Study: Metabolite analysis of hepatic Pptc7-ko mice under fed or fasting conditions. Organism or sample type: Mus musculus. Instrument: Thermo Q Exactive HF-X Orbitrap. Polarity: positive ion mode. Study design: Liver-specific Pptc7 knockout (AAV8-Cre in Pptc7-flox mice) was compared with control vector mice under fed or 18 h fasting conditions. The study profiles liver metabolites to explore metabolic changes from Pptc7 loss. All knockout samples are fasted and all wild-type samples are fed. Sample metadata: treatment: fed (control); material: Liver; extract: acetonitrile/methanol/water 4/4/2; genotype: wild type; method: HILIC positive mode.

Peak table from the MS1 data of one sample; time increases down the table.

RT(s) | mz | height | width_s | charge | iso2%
291 | 286.3099 | 1.2e6 | 15 | 1 | -
292 | 175.1261 | 8.8e5 | 13 | - | -
294 | 172.2057 | 5.7e5 | 12 | - | -
294 | 276.0871 | 1.7e6 | 20 | 1 | -
295 | 130.0862 | 1.4e6 | 147 | - | -
295 | 174.1486 | 1.3e6 | 25 | - | -
295 | 242.2838 | 3.9e5 | 17 | - | -
296 | 726.4611 | 7.4e5 | 98 | - | -
296 | 292.0609 | 3.8e5 | 21 | - | -
296 | 694.9223 | 3.7e5 | 14 | - | -
296 | 936.7188 | 3.4e5 | 9 | 1 | -
301 | 316.2841 | 1.1e6 | 14 | 1 | -
301 | 200.1642 | 5.9e5 | 15 | - | -
301 | 286.0892 | 5.7e5 | 21 | - | -
302 | 258.2787 | 3.4e6 | 13 | - | -
302 | 155.1540 | 3.1e5 | 15 | - | -
303 | 211.9960 | 7.3e5 | 45 | - | -
304 | 259.2821 | 6.1e5 | 13 | - | -
306 | 156.1381 | 6.7e5 | 110 | - | -
306 | 227.9699 | 3.3e5 | 36 | - | -
306 | 139.9145 | 2.0e6 | 234 | - | -
306 | 107.9670 | 1.8e6 | 100 | - | -
306 | 137.1071 | 4.3e5 | 70 | - | -
311 | 166.0721 | 3.2e5 | 26 | - | -
312 | 246.2423 | 3.3e6 | 17 | 1 | -
312 | 98.0716 | 5.4e5 | 4 | - | -
312 | 305.2251 | 9.7e5 | 13 | 1 | -
313 | 298.1140 | 6.3e5 | 19 | - | -
318 | 892.6927 | 1.6e6 | 12 | 1 | 20
318 | 246.1696 | 5.1e5 | 13 | - | -
320 | 364.2839 | 1.7e6 | 19 | 1 | -
321 | 186.2213 | 7.8e5 | 15 | 1 | -
327 | 210.1333 | 2.0e6 | 29 | - | -
327 | 172.0788 | 6.0e5 | 14 | - | -
328 | 301.1939 | 3.8e5 | 18 | - | -
328 | 141.9126 | 3.2e5 | 277 | - | -
329 | 98.0716 | 8.6e5 | 3 | - | -
330 | 88.0761 | 8.8e5 | 239 | - | -
331 | 74.0970 | 1.1e6 | 184 | - | -
333 | 293.1201 | 3.9e5 | 41 | - | -
335 | 203.2196 | 8.2e5 | 16 | - | -
338 | 864.6620 | 4.8e5 | 13 | - | -
339 | 97.0764 | 8.8e5 | 135 | - | -
339 | 151.1228 | 7.5e5 | 30 | - | -
341 | 891.5454 | 3.0e5 | 17 | - | -
343 | 228.0975 | 1.1e6 | 23 | - | -
345 | 219.2144 | 1.7e6 | 18 | - | -
345 | 143.0813 | 5.1e5 | 42 | - | -
346 | 538.2802 | 3.1e6 | 70 | - | -
346 | 250.0794 | 5.3e5 | 24 | - | -
346 | 890.5426 | 4.4e5 | 17 | - | -
347 | 277.1397 | 3.3e5 | 18 | - | -
348 | 232.1540 | 3.5e5 | 18 | - | -
351 | 533.3248 | 2.6e6 | 67 | - | -
351 | 462.2664 | 2.6e6 | 69 | - | -
351 | 498.2876 | 1.6e6 | 56 | - | -
351 | 539.2835 | 9.3e5 | 75 | - | -
351 | 774.5326 | 8.3e5 | 82 | - | -
351 | 159.0762 | 5.8e5 | 38 | - | -
353 | 463.2697 | 8.0e5 | 54 | - | -
353 | 481.2804 | 6.3e5 | 67 | - | -
354 | 148.0602 | 8.5e5 | 201 | - | -
354 | 81.0452 | 8.4e5 | 3 | - | -
354 | 499.2912 | 4.7e5 | 67 | - | -
354 | 446.3986 | 3.3e5 | 16 | - | -
354 | 98.0716 | 5.9e5 | 8 | - | -
355 | 200.1642 | 2.4e6 | 17 | - | -
355 | 374.3622 | 7.1e5 | 22 | 1 | -
356 | 534.3281 | 7.9e5 | 67 | 1 | -
358 | 262.2372 | 5.9e5 | 37 | - | -
361 | 749.5304 | 3.4e5 | 24 | 1 | -
362 | 301.1939 | 3.8e5 | 18 | - | -
362 | 170.0479 | 7.9e5 | 16 | - | -
365 | 724.5272 | 6.6e5 | 23 | - | -
365 | 194.0843 | 6.6e5 | 52 | - | -
365 | 360.3466 | 6.3e5 | 16 | - | -
366 | 680.4790 | 2.9e6 | 116 | - | -
366 | 708.5106 | 1.5e6 | 109 | - | -
366 | 694.4947 | 1.1e6 | 109 | 1 | 14
366 | 748.5262 | 7.2e5 | 22 | - | -
366 | 554.2542 | 4.4e5 | 64 | - | -
366 | 446.2530 | 3.7e5 | 113 | 1 | -
368 | 607.3904 | 6.3e5 | 119 | - | -
369 | 681.4824 | 1.3e6 | 154 | - | -
369 | 174.1850 | 3.0e6 | 17 | 1 | -
373 | 346.3308 | 1.9e6 | 19 | 1 | -
373 | 725.5305 | 3.2e5 | 23 | - | -
375 | 184.0635 | 9.2e5 | 19 | - | -
377 | 665.4593 | 3.2e6 | 154 | 1 | -
377 | 812.5178 | 1.4e6 | 31 | - | -
377 | 194.1537 | 7.9e5 | 16 | - | -
377 | 438.3781 | 3.8e5 | 133 | - | -
377 | 649.5178 | 3.7e5 | 24 | - | -
378 | 307.1468 | 6.8e5 | 17 | 1 | -
380 | 651.5336 | 3.8e5 | 25 | - | -
380 | 171.1489 | 1.1e6 | 28 | - | -
380 | 810.5021 | 3.1e5 | 33 | 1 | -
381 | 332.3153 | 2.4e6 | 17 | 1 | -
381 | 789.5224 | 8.9e5 | 28 | - | -
381 | 813.5208 | 7.2e5 | 29 | - | -
381 | 138.1024 | 6.5e5 | 72 | - | -
381 | 432.3828 | 5.2e5 | 21 | - | -
381 | 815.5376 | 4.9e5 | 24 | - | -
382 | 123.0553 | 2.2e6 | 11 | - | -
382 | 167.1289 | 3.6e5 | 42 | - | -
382 | 682.4853 | 3.5e5 | 81 | - | -
382 | 111.0919 | 7.6e5 | 91 | - | -
383 | 81.9883 | 4.2e5 | 115 | - | -
384 | 144.0766 | 3.1e5 | 23 | - | -
385 | 102.0916 | 2.0e6 | 34 | 1 | -
385 | 97.0764 | 7.3e5 | 37 | - | -
385 | 84.0812 | 5.3e5 | 82 | - | -
386 | 204.1867 | 5.6e5 | 26 | - | -
386 | 512.5030 | 3.1e5 | 111 | - | -
387 | 104.1073 | 1.9e6 | 152 | - | -
387 | 123.0553 | 2.2e6 | 34 | - | -
387 | 158.1537 | 6.1e5 | 45 | - | -
387 | 482.4045 | 4.9e5 | 109 | - | -
388 | 788.5176 | 2.2e6 | 30 | - | -
388 | 814.5336 | 9.5e5 | 32 | - | -
388 | 244.2267 | 8.6e5 | 28 | - | -
388 | 132.0476 | 7.3e5 | 15 | - | -
388 | 804.4879 | 3.5e5 | 24 | 1 | -
388 | 625.5171 | 6.8e5 | 22 | 1 | -
388 | 289.2562 | 6.6e5 | 57 | - | -
388 | 614.4830 | 3.2e5 | 70 | - | -
390 | 81.0452 | 1.6e6 | 2 | - | -
390 | 98.0716 | 1.0e6 | 4 | - | -
390 | 113.0711 | 7.5e5 | 3 | - | -
391 | 526.4306 | 4.7e5 | 93 | - | -
392 | 623.5022 | 2.4e6 | 17 | 1 | -
392 | 172.0787 | 1.8e6 | 12 | - | -
392 | 802.4763 | 1.0e6 | 13 | 1 | -
392 | 261.1627 | 9.9e5 | 17 | - | -
392 | 270.2422 | 5.9e5 | 171 | 1 | -
393 | 218.1383 | 1.7e6 | 15 | 1 | -
394 | 787.5062 | 3.0e6 | 14 | - | -
395 | 784.4878 | 6.9e5 | 17 | - | -
395 | 809.4881 | 4.1e5 | 15 | - | -
395 | 162.1486 | 4.6e5 | 22 | - | -
395 | 166.0717 | 3.3e5 | 22 | - | -
397 | 738.5046 | 3.4e6 | 23 | 1 | -
397 | 599.5025 | 1.6e6 | 13 | 1 | -
397 | 808.4849 | 8.6e5 | 13 | - | -
397 | 460.2683 | 6.3e5 | 119 | - | -
397 | 778.4763 | 4.5e5 | 11 | 1 | -
397 | 785.4912 | 3.6e5 | 17 | - | -
397 | 362.3257 | 1.3e6 | 14 | 1 | -
398 | 100.0508 | 7.3e5 | 15 | - | -
400 | 284.0984 | 7.3e5 | 56 | - | -
400 | 760.4894 | 5.7e5 | 19 | 1 | -
400 | 771.5652 | 5.6e5 | 29 | - | -
400 | 434.3985 | 4.0e5 | 12 | - | -
402 | 177.1383 | 8.7e5 | 70 | - | -
402 | 721.5056 | 2.0e6 | 35 | 1 | -
402 | 701.4084 | 1.5e6 | 165 | - | -
402 | 709.5139 | 7.4e5 | 121 | 1 | -
402 | 892.6928 | 6.5e5 | 36 | 1 | -
402 | 727.4648 | 4.4e5 | 18 | - | -
403 | 123.9407 | 1.7e6 | 37 | - | -
403 | 136.9400 | 1.1e6 | 264 | - | -
403 | 473.2639 | 5.2e5 | 27 | - | -
403 | 205.9434 | 4.3e5 | 47 | - | -
403 | 277.9215 | 3.3e5 | 20 | - | -
403 | 313.1033 | 3.1e5 | 10 | - | -
403 | 234.0766 | 5.2e5 | 25 | - | -
403 | 601.5178 | 5.2e5 | 10 | 1 | -
404 | 330.3359 | 7.3e5 | 28 | - | -
405 | 111.0918 | 1.5e6 | 35 | - | -
405 | 212.0948 | 1.4e6 | 182 | - | -
405 | 438.1960 | 3.5e5 | 26 | - | -
405 | 750.5210 | 3.3e5 | 19 | - | -
405 | 603.5335 | 5.6e5 | 11 | 1 | -
406 | 107.9670 | 2.1e6 | 36 | - | -
406 | 98.0716 | 5.2e5 | 3 | - | -
407 | 360.3616 | 4.2e5 | 19 | - | -
407 | 740.9255 | 3.4e5 | 20 | - | -
408 | 265.0999 | 5.8e5 | 10 | - | -
409 | 714.5054 | 1.4e6 | 10 | 1 | -
409 | 270.3149 | 4.5e5 | 24 | - | -
409 | 736.4886 | 3.8e5 | 16 | - | -
409 | 316.2224 | 3.3e5 | 12 | - | -
410 | 332.3304 | 3.2e6 | 24 | 1 | -
410 | 575.5025 | 1.4e6 | 8 | 1 | 11
410 | 432.2735 | 2.6e6 | 9 | 1 | -
410 | 526.2918 | 6.3e5 | 25 | - | -
410 | 520.7941 | 4.2e5 | 10 | - | -
410 | 334.2944 | 3.8e5 | 12 | - | -
411 | 148.9931 | 2.0e6 | 274 | - | -
411 | 120.9663 | 1.2e6 | 148 | - | -
411 | 124.1121 | 7.2e5 | 27 | - | -
411 | 192.9441 | 4.2e5 | 21 | - | -
411 | 303.3081 | 3.9e5 | 46 | - | -
411 | 189.9696 | 3.7e5 | 24 | - | -
411 | 754.4770 | 3.5e5 | 8 | 1 | -
411 | 762.9374 | 3.1e5 | 25 | - | -
411 | 206.0772 | 3.0e5 | 27 | - | -
412 | 891.5397 | 3.2e5 | 12 | - | -
413 | 480.2771 | 2.2e6 | 13 | 1 | -
413 | 560.2618 | 8.5e5 | 16 | - | -
